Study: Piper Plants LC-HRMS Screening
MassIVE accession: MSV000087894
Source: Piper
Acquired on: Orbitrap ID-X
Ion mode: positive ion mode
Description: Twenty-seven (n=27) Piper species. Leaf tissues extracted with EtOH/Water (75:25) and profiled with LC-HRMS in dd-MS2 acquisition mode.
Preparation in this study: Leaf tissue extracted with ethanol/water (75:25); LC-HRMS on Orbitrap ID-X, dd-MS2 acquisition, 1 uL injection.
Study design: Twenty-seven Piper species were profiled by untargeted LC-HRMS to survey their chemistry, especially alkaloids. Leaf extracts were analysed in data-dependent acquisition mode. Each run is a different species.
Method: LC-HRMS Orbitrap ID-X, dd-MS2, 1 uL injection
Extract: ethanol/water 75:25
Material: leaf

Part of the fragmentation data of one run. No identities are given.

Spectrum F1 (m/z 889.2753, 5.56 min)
{119.0489(3);147.0440(8);175.0389(28);207.0651(100);207.0881(2);253.0866(2);281.0810(6);309.0749(3);313.1071(10);323.0908(10);331.1168(11);341.1011(16);351.1057(5);359.1092(2)}

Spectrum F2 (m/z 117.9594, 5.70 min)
{58.0653(100);59.0731(62);76.9332(2)}

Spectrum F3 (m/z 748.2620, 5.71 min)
{93.0347(6);121.0665(10);125.0616(6);131.0511(6);149.0619(29);153.0932(9);167.0728(32);177.0574(28);181.0524(58);181.0888(22);187.0780(5);191.0517(5);191.0731(100);209.0842(35);219.1048(7);223.0463(17);233.0843(5);235.1006(7);263.0953(6);267.1060(9);325.1127(6);385.1338(7)}

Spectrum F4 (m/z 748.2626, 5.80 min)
{149.0593(23);150.0631(9);153.0918(12);167.0701(46);168.0742(8);177.0539(19);178.0581(9);181.0496(63);181.0855(19);182.0532(11);182.0906(8);191.0701(100);192.0736(36);209.0806(28);210.0853(14);233.0802(8);234.0866(9);235.0952(9);243.2731(9);358.1356(8);478.5475(9);640.9925(9)}

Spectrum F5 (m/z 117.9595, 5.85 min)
{58.0649(100);59.0727(62);76.9326(2)}

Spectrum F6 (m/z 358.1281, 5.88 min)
{119.0496(11);131.0500(9);132.0579(17);145.0291(14);147.0448(9);149.0603(8);158.0367(5);160.0528(21);165.0557(6);177.0556(25);188.0483(48);193.0503(14);194.0589(23);205.0510(100);206.0587(66);207.0657(8);209.1907(5);294.1088(6);298.0864(6);299.7068(6);313.1101(16);341.1032(22)}

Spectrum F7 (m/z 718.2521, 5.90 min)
{93.0343(5);125.0606(5);131.0509(10);137.0617(41);149.0618(14);151.0410(54);153.0928(12);163.0766(7);167.0712(7);177.0574(17);181.0526(21);181.0884(17);191.0731(100);209.0840(27);223.0460(14);235.0988(5);282.2846(5);325.1115(6);355.1212(7);367.1606(14);387.1492(7);397.1713(7)}

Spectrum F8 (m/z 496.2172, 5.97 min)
{85.0034(4);103.0904(3);105.0627(3);107.0487(3);131.0499(10);133.0650(5);135.0811(4);137.0605(100);151.0762(10);163.0763(54);167.0713(56);175.0769(11);187.0754(5);193.0865(6);293.1209(4)}

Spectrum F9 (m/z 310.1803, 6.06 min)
{58.0653(100);128.0609(4);189.0845(4);234.1061(13);250.1004(20);265.1247(30)}

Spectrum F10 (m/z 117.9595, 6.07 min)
{58.0649(100);59.0727(63)}

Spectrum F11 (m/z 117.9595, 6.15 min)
{58.0650(100);59.0728(62);76.9328(2)}

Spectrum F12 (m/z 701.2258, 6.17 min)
{137.0610(7);153.0569(18);161.0622(13);165.0573(13);167.0728(100);175.0781(24);177.0575(19);181.0887(5);187.0780(24);189.0571(5);191.0733(18);192.0802(6);197.0835(19);199.0778(7);209.0833(5);281.1224(15);289.0882(6);307.1020(12);309.1170(15);321.1166(9);339.1276(10);341.1435(9)}

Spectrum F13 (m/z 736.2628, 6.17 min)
{93.0343(9);111.0448(8);125.0607(8);149.0622(19);153.0567(100);153.0923(11);167.0729(25);177.0575(33);178.0526(17);181.0885(24);191.0722(12);197.0834(23);209.0842(41);216.0816(10);247.0987(12);279.1046(6);297.1165(11);307.1009(16);325.1123(73);339.1289(26);340.1359(10);357.1388(28)}

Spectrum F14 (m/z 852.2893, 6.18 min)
{121.0649(3);131.0489(7);137.0597(17);149.0593(7);151.0388(45);163.0750(7);167.0700(9);177.0547(7);181.0493(17);181.0858(5);191.0700(100);203.0706(4);209.0808(13);210.0583(19);233.0806(4);254.0475(4);256.0634(30);263.0904(3);327.1202(3);329.1380(5);355.1166(8);387.1428(6)}

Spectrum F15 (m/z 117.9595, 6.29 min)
{58.0653(100);59.0732(62);76.9333(2)}

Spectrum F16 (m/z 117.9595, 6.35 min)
{58.0649(100);59.0727(64)}

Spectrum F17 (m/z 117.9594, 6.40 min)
{58.0653(100);59.0732(62);76.9333(2)}

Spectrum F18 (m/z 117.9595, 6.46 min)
{58.0649(100);59.0728(60);76.9328(2)}

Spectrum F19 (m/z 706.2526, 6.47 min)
{81.0345(6);126.0504(4);137.0617(100);149.0613(8);167.0731(12);175.0784(26);177.0558(8);181.0881(5);187.0780(9);191.0719(8);199.0777(9);209.0848(13);217.0886(7);235.1023(5);378.8439(5)}

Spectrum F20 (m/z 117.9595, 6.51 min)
{58.0653(100);59.0731(64);76.9332(2)}

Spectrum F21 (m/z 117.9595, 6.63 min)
{58.0650(100);59.0728(62);76.9329(3)}

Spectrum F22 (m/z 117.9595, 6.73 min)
{58.0649(100);59.0727(63)}

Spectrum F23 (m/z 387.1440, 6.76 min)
{131.0500(2);137.0605(100);143.0501(4);151.0398(6);167.0714(12);173.0611(4);181.0508(15);191.0715(4);205.0874(3)}

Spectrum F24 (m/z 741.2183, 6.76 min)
{93.0564(2);130.8326(2);130.9132(2);137.0619(4);151.0424(9);177.0579(3);191.0744(20);207.0701(9);217.0541(3);232.0762(63);329.1412(3);355.1275(2);391.8676(3);395.1188(9);409.1340(3);410.0773(6);410.1436(100);411.1447(4);589.2175(5);619.2290(3)}

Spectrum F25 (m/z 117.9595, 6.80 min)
{58.0649(100);59.0727(61);76.9327(2)}

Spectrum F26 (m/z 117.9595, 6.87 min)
{58.0649(100);59.0728(61);76.9328(2)}

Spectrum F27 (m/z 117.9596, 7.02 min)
{58.0650(100);59.0728(63);76.9328(2)}

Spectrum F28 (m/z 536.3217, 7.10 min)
{85.0286(11);126.1332(5);166.0871(15);204.1037(10);206.1184(9);218.1187(9);220.1352(5);232.1351(10);256.1708(8);272.1664(6);274.1833(19);302.7560(5);338.2515(28);356.2612(100);374.2701(7)}

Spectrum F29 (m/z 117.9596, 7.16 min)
{58.0649(100);59.0727(63)}

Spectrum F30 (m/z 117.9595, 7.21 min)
{58.0653(100);59.0731(63);76.9332(2)}
